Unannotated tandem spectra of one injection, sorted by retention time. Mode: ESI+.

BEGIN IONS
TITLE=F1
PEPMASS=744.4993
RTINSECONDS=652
87.0442 16
115.0719 5
175.1306 7
258.1613 6
309.2766 8
318.2084 5
337.1142 6
354.8303 5
452.2870 6
494.8246 5
676.5876 5
724.8381 5
725.5010 94
725.8323 74
726.1121 8
726.1694 64
726.5089 21
726.8326 5
740.8337 5
741.6403 9
742.0065 10
742.3769 5
742.5091 19
742.8390 22
744.5009 100
END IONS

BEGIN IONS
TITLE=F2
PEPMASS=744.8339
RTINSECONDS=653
81.0319 8
87.0443 11
99.0805 11
117.0877 8
200.1267 7
203.1291 5
229.1496 9
309.2807 22
313.2081 8
366.9305 6
676.5917 7
677.5968 9
678.6072 5
690.1394 5
725.4499 12
725.4994 58
725.8344 100
726.0472 5
726.1738 56
726.5019 26
726.8427 16
733.1186 5
741.5054 14
741.5829 6
742.5291 21
742.7797 6
742.8447 18
743.0251 6
743.1837 20
744.8391 85
END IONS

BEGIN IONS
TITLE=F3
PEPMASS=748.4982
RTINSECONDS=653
89.0610 4
131.0386 4
133.0870 4
226.9535 5
309.2811 6
365.1354 7
494.7420 4
615.5788 11
679.4569 4
713.8492 4
724.2512 5
725.5014 94
725.6691 5
725.7458 6
725.8361 100
726.1710 67
726.5020 29
726.8370 7
727.1595 5
729.1653 5
739.9457 4
744.3989 4
744.5020 49
744.7440 4
744.8374 35
745.1772 50
745.4146 11
745.5083 23
745.8065 9
746.4991 5
746.6504 7
748.4998 13
END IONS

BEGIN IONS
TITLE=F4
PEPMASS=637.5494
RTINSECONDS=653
87.0452 43
89.0584 13
141.1278 12
163.0058 13
229.1416 15
245.0788 13
283.2646 23
284.2669 20
298.9591 11
299.1501 12
300.3221 14
308.2966 20
309.2858 15
310.2502 11
325.1988 100
327.2212 14
333.3299 13
337.1078 17
338.1117 19
357.2483 11
365.1317 41
382.3290 11
386.9877 12
463.3303 15
468.9739 13
502.9452 15
539.8951 15
567.3491 14
576.5889 14
593.6021 18
613.8187 21
634.4247 57
634.4642 28
635.0149 14
635.3755 13
635.4324 13
END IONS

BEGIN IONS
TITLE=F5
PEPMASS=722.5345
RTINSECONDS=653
81.0318 39
87.0455 37
99.0805 66
117.0912 82
175.1337 83
267.1757 39
363.9154 37
389.2558 48
409.2712 64
438.2885 55
438.7883 45
447.2940 100
467.3075 83
467.8092 43
496.3370 55
496.8325 56
505.3347 63
525.3486 76
525.8572 47
554.3738 36
563.3807 73
583.3989 37
621.4197 79
679.4617 76
685.4414 51
719.5008 35
END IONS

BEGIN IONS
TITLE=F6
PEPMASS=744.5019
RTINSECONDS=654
87.0450 10
99.0802 3
117.0911 3
133.0929 3
200.1193 5
287.1961 3
309.2823 3
365.1376 3
609.4899 3
725.5006 51
725.8361 54
726.1666 21
726.5037 12
726.8379 3
741.1710 5
741.5371 4
741.8503 4
741.9873 6
742.5224 17
742.8496 30
744.5021 100
END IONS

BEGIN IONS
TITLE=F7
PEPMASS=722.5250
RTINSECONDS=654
81.0317 37
99.0810 41
117.0915 76
175.1335 51
244.1686 54
247.8312 43
331.2177 30
380.2444 35
389.2537 83
409.2675 68
438.2868 48
438.7917 39
447.2926 100
467.3114 99
467.8088 32
496.3262 48
496.8341 40
505.3356 78
525.3483 30
525.8546 32
554.3714 51
563.3757 50
564.3797 30
583.3944 32
621.4206 52
679.4617 78
680.4637 51
END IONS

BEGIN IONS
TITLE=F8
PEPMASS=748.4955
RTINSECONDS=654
115.0780 8
129.0565 5
259.1429 5
363.2109 4
365.1501 6
657.5195 5
701.4906 7
708.5508 6
720.4052 5
725.4995 90
725.8293 100
726.1681 70
726.4990 55
726.8381 34
727.1672 9
729.1600 5
738.0835 5
744.4461 10
744.5063 50
744.7690 7
744.8372 60
744.9964 5
745.1744 67
745.4088 9
745.5042 27
745.7980 5
745.8511 5
746.1837 5
746.4211 7
746.6639 6
746.8377 6
748.4871 15
END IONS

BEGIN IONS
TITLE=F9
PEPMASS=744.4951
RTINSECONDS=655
87.0443 13
200.1207 4
203.1285 3
229.1456 3
255.1566 3
257.1632 4
295.8558 3
447.2853 3
655.4440 4
725.4346 3
725.5016 49
725.6548 3
725.8313 49
726.1680 29
726.3745 3
726.5012 16
728.8262 3
737.5007 3
741.1979 4
741.4861 4
741.6047 5
742.5110 19
742.8492 14
744.4982 100
END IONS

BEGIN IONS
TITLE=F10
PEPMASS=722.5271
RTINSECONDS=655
87.0434 58
99.0812 56
117.0924 68
175.1322 49
215.1452 53
244.1673 65
247.8288 51
267.1804 46
305.8724 51
325.2178 60
363.9126 52
371.2425 43
383.2614 47
389.2539 79
409.2678 90
438.2887 75
447.2914 100
448.2939 36
467.3085 81
467.8080 51
496.3311 79
496.8267 49
505.3333 75
554.3723 71
554.8732 40
563.3779 71
621.4161 61
679.4640 86
END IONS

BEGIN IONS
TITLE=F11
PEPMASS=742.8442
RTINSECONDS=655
87.0444 75
145.0841 19
155.0718 21
175.1350 20
229.1412 18
233.1733 21
316.2099 22
413.2408 18
417.2311 20
429.2876 20
605.4321 19
615.5878 19
661.2767 16
725.4958 100
725.5546 19
725.7730 18
725.8344 33
726.1694 31
739.5001 18
739.5986 67
740.4893 21
740.7154 19
741.1823 25
741.3385 17
742.8381 90
END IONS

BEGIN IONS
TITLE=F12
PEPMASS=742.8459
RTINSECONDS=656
81.0322 21
87.0433 63
99.0792 24
117.0929 19
203.1239 29
229.1361 20
257.1694 24
309.2770 25
417.2491 23
429.3055 21
505.3395 28
515.3276 20
554.3724 20
715.9636 21
725.5067 100
725.8337 90
737.4889 18
739.5003 25
739.6089 34
739.7247 22
740.5438 40
740.5837 22
740.8273 29
742.8497 82
END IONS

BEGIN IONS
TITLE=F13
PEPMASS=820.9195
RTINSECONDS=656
99.0843 19
157.1225 31
186.1272 20
215.1405 17
298.8875 17
325.2216 32
337.1028 21
363.9173 16
380.2426 26
402.9493 19
409.2683 26
409.7737 37
416.2707 19
447.2970 21
467.3098 39
505.3350 29
525.3456 24
554.3796 17
563.3664 18
583.3834 22
612.9150 24
621.4229 23
725.4910 19
735.5023 26
795.5392 48
816.5598 28
817.0624 19
818.5870 17
820.9143 100
END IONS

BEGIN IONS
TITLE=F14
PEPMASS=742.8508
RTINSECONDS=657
81.0316 37
87.0447 85
117.0882 18
200.1251 18
215.1467 21
226.9496 30
233.1705 20
264.1724 24
287.1821 21
295.8501 30
337.1028 22
425.2200 29
591.3555 22
725.5022 100
725.8350 56
726.1530 24
726.4934 19
729.1826 25
739.5952 43
739.8146 18
740.1520 24
740.5788 25
740.6635 20
741.1823 20
END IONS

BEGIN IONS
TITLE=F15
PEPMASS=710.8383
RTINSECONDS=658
81.0295 4
90.9776 5
99.0781 5
124.0050 4
157.1207 8
166.1254 6
175.1334 13
195.1512 4
215.1515 6
233.0700 5
233.1687 4
234.1612 5
244.1676 7
291.2147 5
302.7190 4
304.2106 5
317.8965 5
337.1095 7
347.2496 4
350.9233 5
365.1388 85
366.1433 21
369.2630 4
375.9497 4
389.2450 4
454.3483 4
505.3371 6
679.4565 7
706.8395 8
707.4528 6
707.5023 7
707.5803 100
707.6713 5
708.4921 9
708.5845 33
708.9814 4
END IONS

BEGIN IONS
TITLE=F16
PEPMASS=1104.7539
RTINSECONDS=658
101.0969 5
326.9030 9
337.1046 9
343.2130 5
405.7276 5
417.2598 8
422.9297 5
509.2842 7
573.3666 5
602.8976 5
628.5423 8
652.0446 5
725.7715 9
748.5085 9
749.0057 7
791.9352 5
802.9882 6
938.6299 5
939.0080 5
947.1478 6
1011.7032 5
1024.1580 6
1028.2996 6
1041.1879 9
1076.7509 13
1077.2712 32
1081.7345 7
1091.6323 5
1100.3597 5
1100.7620 6
1101.8088 8
1102.2402 7
1102.7417 18
1102.7971 30
1103.0564 8
1104.7440 100
END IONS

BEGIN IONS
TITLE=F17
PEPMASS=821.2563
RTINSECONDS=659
99.0807 33
117.0919 39
186.1252 20
233.1759 55
302.7206 16
306.1998 21
380.2459 26
383.2698 23
389.2570 29
429.2752 24
438.2838 30
447.2597 20
467.3121 25
468.3208 17
496.3281 34
496.8403 21
503.3152 19
524.8339 17
525.3534 29
554.3698 19
563.4175 19
583.8963 26
679.4626 34
738.5121 21
795.5357 36
814.9244 22
815.5549 17
817.6217 18
818.4816 21
818.9501 19
819.2676 38
821.2559 100
END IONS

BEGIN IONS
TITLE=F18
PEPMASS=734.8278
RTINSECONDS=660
81.0292 16
87.0444 44
99.0816 23
101.0737 14
101.0951 26
117.0872 21
175.1315 20
177.1160 13
226.9511 34
228.8112 16
247.8327 14
285.8596 14
317.2011 14
337.1051 16
417.2631 16
430.9081 21
450.9597 14
581.3803 14
631.3981 15
689.4484 25
718.2293 18
731.5055 20
731.6053 16
731.6475 14
731.8249 21
732.1743 14
732.4935 27
732.9612 14
733.0148 22
733.1740 23
734.8339 100
END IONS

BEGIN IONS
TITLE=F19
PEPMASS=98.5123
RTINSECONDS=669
74.9554 3
86.0068 10
86.9569 3
87.0047 95
87.0630 4
88.0053 5
88.9534 5
89.0018 5
90.9449 13
95.0120 5
95.9878 3
96.0094 100
97.0115 20
END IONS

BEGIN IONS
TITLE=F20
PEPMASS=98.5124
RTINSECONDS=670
74.9531 3
77.9968 9
80.9746 8
81.0715 3
82.9977 3
86.0089 4
86.9709 3
87.0041 95
88.0013 4
89.0024 4
90.9476 15
96.0097 100
97.0123 10
END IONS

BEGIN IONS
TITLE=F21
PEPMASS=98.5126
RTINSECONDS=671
81.9997 3
86.0071 8
87.0041 100
87.8818 4
90.9512 6
96.0101 88
97.0111 35
END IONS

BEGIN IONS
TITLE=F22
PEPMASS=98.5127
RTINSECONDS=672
74.9587 4
80.9735 3
86.0062 5
87.0045 83
88.0052 7
90.0080 4
90.9479 12
96.0095 100
97.0099 18
END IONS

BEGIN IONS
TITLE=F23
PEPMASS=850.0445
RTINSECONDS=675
105.0352 6
234.9200 3
238.9720 3
246.9222 6
247.9365 4
258.9658 5
289.9472 4
317.9393 4
339.9384 6
344.9342 3
348.9756 5
482.6847 4
523.9838 5
528.1342 5
573.5795 4
635.9153 4
638.9492 4
644.5980 4
668.3726 4
678.0054 7
686.2612 5
687.5526 4
695.9965 5
730.8879 5
733.5490 5
745.0327 6
758.1856 4
763.5487 4
796.9274 4
803.6397 5
807.9003 4
808.0013 100
808.3802 4
809.0120 14
825.1868 6
850.0456 22
END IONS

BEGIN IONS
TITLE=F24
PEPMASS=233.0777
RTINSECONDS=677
80.0494 13
90.9480 10
98.9831 20
105.0334 16
107.0063 9
125.9621 13
132.9020 16
170.9137 34
174.9098 12
175.8920 13
179.0028 21
180.0049 17
180.9078 10
182.9118 11
185.9364 10
188.9250 24
190.8959 8
193.9264 27
197.0004 11
197.0157 12
199.9152 17
201.9440 12
207.8717 9
209.0606 18
209.9415 14
211.9403 100
212.0185 11
215.0266 17
219.0271 13
221.0800 18
224.8639 15
225.9080 19
228.9758 13
230.9129 11
END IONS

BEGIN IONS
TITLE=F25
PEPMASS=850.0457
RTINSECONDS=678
105.0333 5
149.0596 5
155.9862 4
218.9665 4
226.9919 3
236.9601 4
245.9377 4
267.9930 4
299.9365 9
315.9434 4
319.9276 4
336.8618 4
341.9015 4
346.9840 4
432.0873 4
543.9687 6
558.7719 4
591.0597 4
606.1093 4
655.9731 7
675.9748 8
699.9026 4
705.0895 4
708.6060 4
763.6968 4
773.2219 5
778.8091 4
781.0903 4
785.2775 4
785.6590 4
807.9290 12
808.0013 100
809.0075 14
810.0116 7
810.9080 6
850.0421 30
END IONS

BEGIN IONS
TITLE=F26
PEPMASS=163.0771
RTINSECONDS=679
91.9986 8
105.0050 5
105.0340 61
113.9581 6
116.9487 6
131.0030 6
135.0891 6
136.9879 5
139.9833 11
143.9667 4
163.0751 100
END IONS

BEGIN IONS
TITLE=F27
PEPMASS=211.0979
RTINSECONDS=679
95.0490 3
105.0353 39
149.0591 100
150.0421 3
150.0645 6
159.9492 3
166.9497 4
170.9164 6
181.9581 8
188.9284 5
193.9292 10
195.1194 6
END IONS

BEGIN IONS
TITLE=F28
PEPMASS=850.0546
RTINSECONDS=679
154.9974 6
229.9555 4
299.9370 6
317.9456 4
328.9718 5
337.9440 4
411.9378 5
471.9612 4
472.9305 4
490.9685 4
543.9718 8
563.9702 14
586.1627 5
593.0533 4
608.9726 4
635.6180 4
659.4075 5
669.7615 7
677.6376 4
695.9946 8
708.1900 5
708.6292 7
743.1355 7
752.9376 5
771.0744 5
771.6865 4
780.1309 4
785.0000 5
794.5815 4
795.7850 5
807.9992 100
809.0067 24
810.0346 4
813.0518 4
828.0338 8
850.0495 18
END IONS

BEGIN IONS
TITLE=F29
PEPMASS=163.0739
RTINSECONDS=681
91.0565 10
105.0323 97
134.9727 4
136.9427 5
136.9874 5
139.9849 6
146.9710 13
161.1993 10
163.0747 100
END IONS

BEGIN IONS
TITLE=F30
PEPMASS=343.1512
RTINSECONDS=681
87.0442 4
105.0333 32
136.9316 4
151.0404 3
163.0759 100
164.0769 15
237.1958 4
249.8981 3
286.8799 4
291.0495 4
294.3652 4
297.8734 3
299.3727 3
301.8739 4
310.3782 4
319.0236 3
319.9896 5
343.1461 3
END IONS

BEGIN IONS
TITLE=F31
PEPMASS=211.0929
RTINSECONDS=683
77.0373 3
89.0585 3
95.0846 3
105.0328 42
149.0609 100
150.0632 6
188.9240 13
188.9581 4
193.1181 4
196.0927 3
204.9099 3
END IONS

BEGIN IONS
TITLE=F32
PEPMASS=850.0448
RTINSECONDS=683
163.9852 5
175.9816 6
257.9385 5
265.0099 5
320.9244 6
328.9713 6
359.9512 5
431.9482 8
435.8680 8
449.9732 7
451.9628 10
521.9885 4
541.2991 4
543.9462 6
546.7314 5
546.9615 5
564.9564 5
575.1205 5
579.7178 8
588.6603 6
608.9506 6
632.6516 5
635.9616 6
664.5402 5
675.9703 6
758.2308 5
764.6870 6
768.6392 6
771.0703 4
784.3024 6
786.7880 4
807.8783 11
807.9966 100
808.9988 25
822.5217 7
850.0425 26
END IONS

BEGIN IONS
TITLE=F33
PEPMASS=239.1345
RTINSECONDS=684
81.0648 5
89.0602 4
97.9693 6
99.0799 6
105.0317 52
115.0784 4
134.9896 4
136.9262 5
151.1021 8
163.0754 100
164.0773 6
170.9130 10
181.9243 7
184.9330 4
188.9232 24
193.1620 7
193.9327 12
195.9288 5
197.0086 4
197.9258 4
198.9915 6
201.9363 11
208.8376 4
210.9362 5
211.9422 10
214.9403 4
215.0365 4
215.9371 4
216.9215 15
218.8705 4
233.9228 10
END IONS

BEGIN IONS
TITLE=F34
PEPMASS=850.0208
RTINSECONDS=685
105.0330 10
159.0401 5
175.9863 5
196.0025 5
210.9156 4
244.9297 5
248.9311 5
258.9646 4
291.9386 4
318.9209 4
320.9148 4
349.9880 4
388.8391 4
431.9225 6
476.7190 5
480.6949 7
531.8219 5
543.9619 10
550.2397 5
554.9922 4
561.9606 5
563.9655 9
584.9651 6
615.5760 6
650.7870 6
655.5885 4
674.6925 5
675.9808 10
691.8652 4
695.9877 10
699.7687 5
733.2971 4
742.6733 6
808.0013 100
808.0717 6
809.0076 22
END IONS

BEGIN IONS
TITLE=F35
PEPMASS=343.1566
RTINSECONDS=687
105.0341 20
106.0411 4
163.0761 100
164.0817 10
300.8892 4
END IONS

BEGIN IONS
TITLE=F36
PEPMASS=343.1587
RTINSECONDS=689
105.0028 4
105.0340 27
123.0444 4
163.0758 100
164.0791 11
328.8737 4
END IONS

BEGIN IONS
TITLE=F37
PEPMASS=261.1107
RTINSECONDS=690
106.0364 4
123.0347 3
129.0920 7
144.9911 3
145.0653 4
182.9949 6
192.8935 4
200.9973 4
208.1358 6
214.9319 4
219.0512 6
219.8680 5
228.8784 5
228.9048 4
238.9109 5
239.8814 3
246.8970 4
248.0095 6
256.9353 6
258.9224 4
261.1104 100
END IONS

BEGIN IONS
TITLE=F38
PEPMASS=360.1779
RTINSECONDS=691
83.0417 6
105.0326 18
118.9221 5
149.0583 4
163.0749 100
163.1179 3
164.0752 13
234.9171 5
236.8306 4
252.9187 3
267.8837 13
277.8985 4
278.8376 3
285.8980 5
296.8722 3
299.8031 4
300.9538 5
302.8560 4
303.3432 4
313.8993 4
314.8736 19
316.8970 5
327.3574 5
335.8532 5
336.8653 3
347.3644 7
358.3127 4
END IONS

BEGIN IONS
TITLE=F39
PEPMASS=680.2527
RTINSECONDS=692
106.0449 7
127.1406 11
233.1491 7
261.1047 8
318.8724 8
337.1055 51
338.0973 6
338.1176 7
339.0889 6
365.1376 100
366.0999 9
366.1400 17
415.1532 6
464.7237 5
500.8426 8
505.1953 6
527.1371 8
570.6958 5
591.4994 6
603.8839 8
622.1790 6
627.1313 5
629.7201 10
630.6570 8
637.7144 5
640.4066 6
640.6718 6
648.2560 6
654.6671 6
655.9127 5
659.6848 8
677.9834 5
END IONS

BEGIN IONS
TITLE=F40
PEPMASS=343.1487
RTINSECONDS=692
105.0332 32
116.9499 4
132.1041 3
149.0600 3
163.0749 100
164.0786 20
178.0077 4
272.8620 4
278.1222 5
295.0279 5
297.0377 7
298.9047 4
313.0605 4
319.8618 3
END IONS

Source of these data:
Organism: Homo sapiens
Instrument: maXis
Preparation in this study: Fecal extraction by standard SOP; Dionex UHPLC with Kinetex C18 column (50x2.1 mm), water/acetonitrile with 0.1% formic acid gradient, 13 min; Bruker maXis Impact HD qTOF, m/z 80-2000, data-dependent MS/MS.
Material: feces
Dataset: Danone fermentation study
